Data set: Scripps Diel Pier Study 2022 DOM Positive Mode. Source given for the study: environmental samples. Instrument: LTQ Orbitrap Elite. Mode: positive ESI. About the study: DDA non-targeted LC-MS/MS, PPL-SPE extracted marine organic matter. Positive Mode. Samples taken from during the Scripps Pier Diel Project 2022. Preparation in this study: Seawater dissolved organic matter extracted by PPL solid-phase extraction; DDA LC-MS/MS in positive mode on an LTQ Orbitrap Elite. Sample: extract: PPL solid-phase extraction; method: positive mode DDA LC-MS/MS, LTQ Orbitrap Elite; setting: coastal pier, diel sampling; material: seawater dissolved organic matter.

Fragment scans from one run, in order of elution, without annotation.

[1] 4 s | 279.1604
#Mass, int
279.161, 100
261.149, 80
261.114, 73
233.117, 91
233.081, 71
219.102, 81
219.065, 75
215.107, 71
215.070, 55
205.085, 56
191.107, 65
191.070, 36
189.092, 39
177.091, 35
167.034, 83
149.023, 72
137.060, 36
113.059, 39

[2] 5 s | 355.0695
#Mass, int
355.069, 68
304.998, 5
303.019, 43
286.988, 37
285.009, 52
268.978, 25
114.073, 9
109.067, 4
91.057, 100
73.046, 6

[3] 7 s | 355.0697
#Mass, int
355.069, 66
304.998, 11
303.019, 50
286.988, 39
285.009, 60
268.977, 31
114.073, 12
91.057, 100

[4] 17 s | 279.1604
#Mass, int
279.159, 100
277.018, 28
261.110, 38
261.075, 34
233.117, 47
233.079, 28
219.101, 56
215.105, 54
205.122, 26
191.106, 50
191.070, 28
177.053, 46
167.032, 53
152.068, 27
149.022, 78
135.855, 27
130.824, 27
95.085, 27

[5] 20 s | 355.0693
#Mass, int
355.069, 72
305.000, 6
303.019, 43
286.988, 35
285.009, 57
268.978, 25
114.073, 8
109.068, 6
91.057, 100
73.046, 5

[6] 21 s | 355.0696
#Mass, int
355.069, 69
339.039, 5
304.999, 8
303.020, 44
286.988, 37
285.009, 48
268.978, 27
114.073, 7
109.067, 7
91.057, 100

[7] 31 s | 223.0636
#Mass, int
223.061, 100
207.033, 10
205.122, 10
205.086, 7
205.049, 7
195.115, 6
181.085, 7
177.127, 6
177.090, 13
177.054, 7
173.059, 4
167.070, 7
163.112, 8
163.075, 11
163.038, 7
149.096, 6
149.059, 9
135.080, 8

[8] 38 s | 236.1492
#Mass, int
236.147, 100
224.062, 9
220.050, 4
218.115, 4
216.056, 10
192.056, 8

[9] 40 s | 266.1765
#Mass, int
266.177, 100
249.159, 1
249.123, 3
249.089, 1
248.166, 1
248.148, 1
248.129, 5
248.092, 2
235.108, 1
234.112, 1
221.132, 1
220.097, 1
192.101, 1
178.086, 1

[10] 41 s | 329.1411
#Mass, int
329.145, 100
287.130, 2
285.151, 7
269.120, 29
243.140, 1
227.109, 6
225.129, 2
221.117, 6
209.099, 6
203.106, 3
195.137, 2
179.106, 7
161.095, 4
151.111, 2
143.070, 2
133.101, 6
119.085, 2
75.026, 2

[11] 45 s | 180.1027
#Mass, int
180.101, 100
165.070, 1
162.091, 1
162.054, 1
152.070, 1
148.076, 1
138.055, 1

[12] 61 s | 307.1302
#Mass, int
307.130, 100
289.155, 3
289.119, 9
289.083, 3
279.136, 1
275.139, 2
263.175, 28
263.139, 1
263.103, 1
261.126, 3
261.089, 1
245.164, 4
162.091, 3

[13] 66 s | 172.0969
#Mass, int
172.098, 100
166.988, 1
154.085, 5
148.977, 1
144.101, 9
144.081, 1
128.070, 5
127.075, 13
126.055, 1
113.059, 6
112.076, 1
112.040, 1
110.060, 1
100.076, 1
98.060, 1
96.044, 4
85.065, 1
83.049, 19

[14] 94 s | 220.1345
#Mass, int
220.132, 100
202.121, 1
202.084, 1
192.100, 1
192.064, 1
174.091, 1
90.055, 1
55.033, 1

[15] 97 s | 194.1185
#Mass, int
194.117, 100
176.106, 1
176.069, 1
176.033, 1
170.973, 1
166.085, 1
148.112, 1
148.075, 1

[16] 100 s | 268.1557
#Mass, int
268.153, 100
250.181, 1
250.141, 1
250.106, 8
250.070, 3
232.097, 1
222.150, 1
222.111, 1
222.074, 1
208.133, 1
208.097, 1
157.097, 1
67.037, 1

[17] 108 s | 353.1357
#Mass, int
353.133, 100
336.104, 5
335.160, 6
335.123, 35
335.086, 9
321.108, 5
318.096, 3
317.112, 8
309.142, 4
308.111, 4
307.127, 11
307.091, 5
293.112, 7
291.135, 5
290.100, 3
289.116, 5
246.112, 3
192.122, 3

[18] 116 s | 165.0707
#Mass, int
165.069, 100
147.080, 1
147.044, 1
137.096, 2
137.059, 2
123.080, 1
119.085, 1
119.049, 1
109.064, 1

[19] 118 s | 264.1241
#Mass, int
264.121, 100
247.108, 1
246.149, 1
246.111, 16
246.076, 2
236.091, 1
218.116, 2
218.079, 2
205.052, 1
85.030, 2
85.025, 1

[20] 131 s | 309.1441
#Mass, int
309.147, 100
292.119, 3
292.083, 1
291.135, 18
291.100, 8
281.115, 1
277.120, 1
273.124, 2
265.155, 1
263.139, 3
263.107, 3
249.125, 2
249.090, 1
247.143, 1
246.113, 1
223.108, 1
221.115, 1
184.097, 2

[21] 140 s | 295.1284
#Mass, int
295.130, 100
278.100, 2
277.119, 35
277.084, 6
263.102, 2
259.109, 2
251.138, 2
250.106, 2
249.124, 5
235.108, 2
233.127, 2
233.092, 4
231.113, 5

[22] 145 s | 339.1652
#Mass, int
339.163, 100
324.167, 1
321.152, 6
311.171, 1
295.176, 2
293.162, 1
277.165, 7
267.181, 5
236.067, 1
226.082, 17
205.096, 1

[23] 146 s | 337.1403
#Mass, int
337.142, 100
320.111, 1
319.168, 3
319.131, 13
319.096, 3
309.148, 1
305.151, 1
305.115, 3
301.121, 2
293.149, 2
292.122, 1
291.136, 3
291.101, 1
277.120, 2
275.138, 2
273.124, 1
241.072, 1
228.114, 1

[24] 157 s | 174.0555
#Mass, int
174.055, 100
146.060, 40

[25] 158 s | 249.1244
#Mass, int
249.123, 100
231.112, 84

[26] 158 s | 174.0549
#Mass, int
174.055, 100
146.060, 40

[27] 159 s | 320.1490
#Mass, int
320.150, 100
302.144, 2
302.114, 3
276.159, 8
274.108, 1
258.148, 11
248.128, 1
230.153, 18
202.159, 1

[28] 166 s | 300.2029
#Mass, int
282.206, 28
282.171, 81
279.325, 16
272.134, 36
272.093, 24
254.126, 33
254.083, 22
252.230, 16
240.159, 100
174.090, 13
157.077, 15
137.059, 15
133.086, 24
110.039, 14
70.083, 14
52.075, 14

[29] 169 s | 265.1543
#Mass, int
265.155, 100
247.143, 25
247.111, 2
72.080, 1

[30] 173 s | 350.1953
#Mass, int
350.198, 100
332.189, 2
332.154, 1
332.111, 1

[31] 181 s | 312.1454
#Mass, int
312.145, 76
294.204, 8
294.132, 15
266.138, 100
248.127, 22
230.117, 4
220.132, 10
203.106, 7
202.122, 4
198.075, 5
193.122, 12
191.106, 4
175.112, 7
161.095, 9

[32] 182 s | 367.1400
#Mass, int
349.178, 100
349.138, 69
305.986, 39
261.172, 36
199.069, 33
157.891, 34
125.887, 39
108.861, 32
85.923, 37
76.923, 36

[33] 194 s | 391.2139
#Mass, int
376.319, 15
373.177, 50
373.141, 100
359.162, 20
359.125, 41
354.666, 17
347.162, 22
345.148, 26
293.743, 15
198.844, 14
125.887, 14
117.083, 13
108.035, 14
100.921, 15
82.872, 15
81.974, 13

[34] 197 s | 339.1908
#Mass, int
339.195, 100
324.167, 9
321.183, 2
321.146, 3
315.135, 1
307.131, 1
293.151, 1
279.135, 1
279.083, 1
251.140, 1
230.077, 1
204.138, 9
187.112, 3
145.102, 1
144.000, 1
112.130, 1
105.070, 1
98.032, 1

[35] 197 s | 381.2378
#Mass, int
381.239, 100
363.229, 1
363.190, 1
363.154, 3
349.138, 1
246.184, 13
229.158, 5
211.148, 1
201.164, 3
119.085, 3
118.049, 1
109.100, 2
105.069, 4
95.085, 1

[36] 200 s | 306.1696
#Mass, int
306.171, 100
288.159, 13
288.126, 2
288.084, 1
274.143, 11
260.163, 2
260.091, 1
256.133, 3
244.162, 3
243.159, 1
228.138, 1
205.085, 1
144.110, 1
143.106, 1
101.059, 1
100.084, 1
99.080, 1
96.080, 2

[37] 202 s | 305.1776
#Mass, int
287.141, 100
287.105, 34
277.122, 20
273.160, 12
273.125, 52
273.090, 16
263.108, 18
245.092, 53
243.160, 14
183.049, 12
161.109, 13

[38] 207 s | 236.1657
#Mass, int
236.164, 100
224.061, 1
218.153, 5
216.057, 1
204.101, 1
192.056, 1

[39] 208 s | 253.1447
#Mass, int
253.142, 100
235.132, 12
235.110, 1
235.096, 1
225.127, 1
225.089, 2
221.095, 1
211.112, 1
207.116, 1
207.101, 2
193.085, 1
165.090, 1

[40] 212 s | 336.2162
#Mass, int
336.216, 100
318.204, 1
318.171, 1
318.134, 2
318.095, 1
304.118, 1
290.101, 1
258.074, 1

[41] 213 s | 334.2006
#Mass, int
334.201, 100
316.190, 1

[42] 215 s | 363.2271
#Mass, int
363.230, 100
345.146, 1
319.200, 13
246.185, 3
245.153, 2
229.157, 2
217.159, 1
211.148, 1
201.164, 1
119.085, 2
118.049, 2
109.101, 1
105.069, 3
95.086, 1

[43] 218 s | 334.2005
#Mass, int
334.200, 100
316.189, 3

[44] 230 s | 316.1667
#Mass, int
272.199, 29
176.106, 100
148.111, 8

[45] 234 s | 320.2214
#Mass, int
320.223, 100
302.210, 1
278.211, 1
260.200, 1

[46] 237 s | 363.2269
#Mass, int
345.218, 100
345.181, 31
345.140, 15
338.878, 7
335.165, 14
335.066, 77
331.168, 13
331.134, 34
327.208, 13
317.115, 8
310.973, 8
303.136, 13
295.772, 12
125.887, 8
112.953, 8
94.893, 7
86.013, 7
61.087, 7

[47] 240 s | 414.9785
#Mass, int
397.175, 100
380.104, 48
377.753, 39
361.317, 40
355.165, 62
150.146, 41
82.030, 43
69.039, 41
66.064, 43
60.986, 41

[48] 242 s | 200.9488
#Mass, int
200.947, 100
195.080, 10
189.070, 2
177.069, 50
176.061, 7
172.953, 4

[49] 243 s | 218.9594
#Mass, int
209.037, 100
204.090, 85
203.084, 80
201.090, 77
195.022, 85
191.083, 57
159.079, 72
95.049, 56

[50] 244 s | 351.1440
#Mass, int
333.184, 70
333.145, 100
333.108, 29
319.167, 75
319.131, 82
319.093, 39
305.152, 33
301.116, 20
291.177, 16
291.134, 29
287.140, 45
287.100, 15
277.084, 21
243.077, 14
233.092, 15
150.002, 14
90.016, 14
77.953, 14

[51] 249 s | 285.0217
#Mass, int
268.104, 7
267.099, 11
243.113, 6
156.011, 100
130.016, 5
108.044, 12

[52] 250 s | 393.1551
#Mass, int
383.999, 37
375.197, 100
375.152, 85
365.142, 33
361.176, 85
361.143, 83
349.175, 24
348.819, 25
347.163, 70
338.889, 22
333.143, 24
319.135, 32
259.153, 24
158.093, 22
152.031, 34
130.062, 24
126.864, 24
112.077, 23

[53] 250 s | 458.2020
#Mass, int
440.267, 100
440.179, 95
426.167, 49
414.199, 28
412.183, 40
404.014, 19
384.156, 19
353.831, 25
334.353, 18
293.963, 18
266.137, 40
236.148, 31
203.242, 20
156.964, 17
146.955, 19
77.996, 17
50.916, 41
50.912, 34

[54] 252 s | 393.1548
#Mass, int
375.236, 48
375.197, 92
375.155, 100
365.184, 21
361.179, 55
361.143, 73
351.162, 23
347.272, 35
347.163, 26
339.081, 25
333.144, 73
287.134, 24
262.960, 22
158.908, 21
128.079, 21
125.070, 20
122.025, 21
108.881, 21

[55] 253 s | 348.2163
#Mass, int
348.218, 100
316.190, 5
158.061, 1

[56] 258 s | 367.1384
#Mass, int
367.134, 100
349.181, 27
349.146, 26
349.052, 7
339.128, 9
335.162, 19
335.123, 35
334.164, 8
321.185, 7
321.143, 15
317.113, 8
307.133, 19
303.128, 9
289.116, 9
281.201, 16
265.120, 9
192.100, 8
182.081, 9

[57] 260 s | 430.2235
#Mass, int
430.219, 92
324.195, 100

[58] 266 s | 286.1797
#Mass, int
286.179, 100
258.052, 7

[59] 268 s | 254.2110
#Mass, int
254.211, 100
196.030, 1
182.015, 2
172.030, 1
158.015, 1
84.080, 1

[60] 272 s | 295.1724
#Mass, int
295.172, 100
289.063, 1
277.147, 1
275.048, 1
235.132, 1
235.096, 1
171.115, 1
161.095, 1
159.116, 1
143.085, 1
143.052, 2
137.041, 1
125.096, 1
107.085, 1

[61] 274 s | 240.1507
#Mass, int
240.149, 100
223.122, 2
133.075, 3
108.080, 3

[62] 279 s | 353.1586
#Mass, int
335.238, 46
335.200, 48
335.161, 75
335.129, 39
325.145, 42
321.145, 100
321.111, 29
307.166, 43
307.130, 26
293.151, 40
293.115, 64
285.217, 43
279.136, 33
251.105, 25
232.147, 25
222.105, 32
160.189, 24
127.056, 37

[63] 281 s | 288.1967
#Mass, int
288.195, 100
279.021, 1

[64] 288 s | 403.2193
#Mass, int
403.221, 100
385.255, 1
385.173, 1
371.158, 2
359.190, 1
359.152, 1
357.183, 1
286.177, 6
174.102, 1
135.850, 1
80.878, 1

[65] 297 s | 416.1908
#Mass, int
407.997, 21
398.163, 57
384.213, 31
384.152, 46
376.249, 21
354.277, 21
340.053, 22
291.196, 100
255.102, 24
245.103, 28
225.003, 23
224.890, 21
204.766, 21
193.122, 93
192.137, 43
181.015, 22
175.110, 48
69.907, 20

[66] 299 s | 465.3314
#Mass, int
465.334, 71
447.325, 4
433.304, 100
415.293, 37
196.133, 4
170.116, 5
156.100, 5

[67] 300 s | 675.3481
#Mass, int
675.345, 100
603.352, 2
602.349, 20
601.345, 22
234.111, 3
206.116, 2
177.110, 4
176.106, 20
75.038, 4

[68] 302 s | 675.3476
#Mass, int
675.346, 100
602.352, 5
601.346, 26
234.114, 1
206.118, 2
177.113, 2
176.106, 14
75.039, 5

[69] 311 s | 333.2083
#Mass, int
331.054, 98
328.245, 62
309.064, 57
269.888, 56
249.184, 99
217.928, 81
207.175, 62
189.163, 100
171.067, 50
165.090, 92
164.014, 63
149.879, 53
119.923, 50
119.891, 61
109.101, 53
95.085, 64
83.085, 62
69.077, 53

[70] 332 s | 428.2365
#Mass, int
410.225, 100
366.283, 4

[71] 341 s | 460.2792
#Mass, int
460.279, 100
444.255, 1
443.252, 1
419.261, 1
418.257, 1

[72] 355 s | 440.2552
#Mass, int
408.228, 100

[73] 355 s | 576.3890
#Mass, int
576.382, 58
558.364, 15
557.357, 31
539.346, 6
396.191, 5
309.224, 10
308.221, 7
167.125, 22
166.122, 100

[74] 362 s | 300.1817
#Mass, int
287.999, 54
283.151, 87
282.154, 87
282.114, 100
272.168, 58
272.130, 77
272.095, 46
268.060, 37
264.250, 38
258.150, 48
254.161, 58
254.121, 54
240.105, 82
240.067, 63
214.062, 40
154.041, 90
133.100, 48
99.043, 64
